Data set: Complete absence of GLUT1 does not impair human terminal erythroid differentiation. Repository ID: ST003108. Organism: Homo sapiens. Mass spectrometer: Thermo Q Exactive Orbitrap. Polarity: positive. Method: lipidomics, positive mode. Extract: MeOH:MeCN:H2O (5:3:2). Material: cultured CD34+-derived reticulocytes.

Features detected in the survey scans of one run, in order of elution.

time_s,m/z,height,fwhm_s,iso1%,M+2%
280,181.122,6.2e4,99,-,-
280,241.143,4.1e4,94,-,-
280,211.096,3.1e4,68,-,-
280,316.212,2.7e4,70,-,-
280,285.206,2.3e4,18,-,-
281,271.190,3.2e4,77,-,-
281,327.008,2.1e4,9,-,-
283,419.226,8.2e4,77,-,-
283,161.096,8.1e4,89,-,-
283,265.143,6.7e4,97,-,-
283,248.051,4.7e4,64,-,-
283,223.133,4.4e4,93,-,-
283,415.211,4.4e4,91,-,-
283,430.243,3.0e4,30,-,-
283,387.180,2.9e4,77,-,-
283,302.196,2.8e4,25,-,-
283,401.159,2.3e4,18,-,-
284,271.051,1.6e5,65,-,-
284,209.201,9.0e4,113,-,-
284,471.088,5.5e4,34,-,-
284,198.185,4.6e4,89,-,-
284,413.232,4.2e4,93,-,-
284,251.047,3.5e4,93,-,-
284,197.154,3.5e4,94,-,-
284,180.138,2.8e4,64,-,-
284,363.156,2.4e4,22,-,-
284,132.143,2.3e4,10,-,-
285,239.225,8.7e4,65,-,-
285,256.184,7.9e4,112,-,-
285,678.363,5.9e4,87,-,-
285,469.092,5.8e4,42,-,-
285,304.300,5.3e4,64,-,-
285,227.206,5.0e4,61,-,-
285,166.086,4.4e4,85,-,-
285,451.119,4.0e4,36,-,-
285,298.347,3.6e4,99,-,-
285,326.378,3.3e4,60,-,-
285,343.295,3.3e4,55,-,-
285,213.191,3.3e4,47,-,-
285,164.092,2.9e4,22,-,-
286,236.072,1.4e5,5,-,-
286,263.160,1.3e5,6,-,-
286,211.193,1.1e5,53,-,-
286,180.102,9.4e4,48,-,-
286,255.103,7.1e4,5,-,-
286,263.091,5.9e4,29,-,-
286,236.012,5.6e4,9,-,-
286,218.070,4.9e4,38,-,-
288,263.170,2.2e5,6,18,-
288,160.017,2.0e5,8,-,-
288,224.026,2.0e5,6,-,-
288,244.139,2.0e5,8,-,-
288,260.117,1.9e5,6,-,-
288,183.010,1.9e5,6,-,-
288,181.028,1.8e5,5,-,-
288,200.096,1.7e5,5,-,-
288,180.045,1.5e5,6,-,-
288,221.222,1.4e5,6,-,-
288,279.148,1.4e5,6,-,-
288,217.111,1.4e5,6,-,-
288,219.127,1.3e5,5,-,-
288,158.972,1.3e5,8,-,-
288,159.033,1.2e5,5,-,-
288,206.992,1.2e5,5,-,-
288,226.023,1.1e5,5,-,-
288,260.154,9.7e4,8,-,-
288,179.048,8.6e4,6,-,-
288,217.012,8.5e4,8,-,-
288,211.012,8.2e4,8,-,-
288,216.981,7.1e4,6,-,-
288,175.064,6.9e4,6,-,-
288,186.080,6.9e4,5,-,-
288,368.425,6.2e4,6,-,-
288,158.049,6.0e4,5,-,-
288,174.957,5.7e4,5,-,-
288,241.086,5.7e4,6,-,-
288,279.185,5.6e4,6,-,-
288,172.976,5.2e4,10,-,-
288,177.080,5.1e4,5,-,-
288,236.043,4.5e4,20,-,-
288,185.081,4.5e4,74,-,-
288,175.955,4.5e4,8,-,-
288,244.061,4.0e4,8,-,-
288,176.983,3.3e4,6,-,-
288,277.285,2.9e4,44,-,-
289,157.975,2.3e5,6,-,-
289,140.996,2.2e5,6,-,-
289,175.001,2.0e5,5,-,-
289,216.028,1.8e5,6,-,-
289,216.053,1.4e5,6,-,-
289,202.994,1.3e5,6,-,-
289,182.022,1.3e5,6,-,-
289,160.007,1.1e5,6,-,-
289,142.991,9.9e4,5,-,-
289,159.970,9.3e4,6,-,-
289,193.191,9.1e4,5,-,-
289,143.981,8.9e4,6,-,-
289,175.985,8.8e4,6,-,-
289,176.997,8.4e4,5,-,-
289,239.978,8.3e4,5,-,-
289,365.105,8.0e4,5,-,-
289,127.123,7.3e4,33,-,-
289,216.017,7.3e4,5,-,-
289,237.063,7.1e4,6,-,-
289,398.194,6.5e4,5,-,-
289,380.183,6.3e4,6,-,-
289,129.102,5.2e4,6,-,-
289,205.191,3.7e4,6,-,-
290,431.387,1.6e5,5,-,-
290,231.218,1.3e5,6,-,-
290,188.212,8.5e4,5,-,-
290,280.954,7.9e4,5,-,-
290,257.234,6.7e4,4,-,-
290,202.228,6.5e4,5,-,-
290,188.176,3.3e4,5,-,-
290,414.270,2.8e4,6,-,-
292,268.998,1.5e5,9,-,-
292,213.207,7.1e4,5,-,-
292,760.584,5.6e4,9,-,-
292,377.276,4.1e4,5,-,-
292,362.957,3.3e4,5,-,-
293,226.988,5.0e4,6,-,-
293,205.065,5.0e4,8,-,-
293,265.123,3.9e4,6,-,-
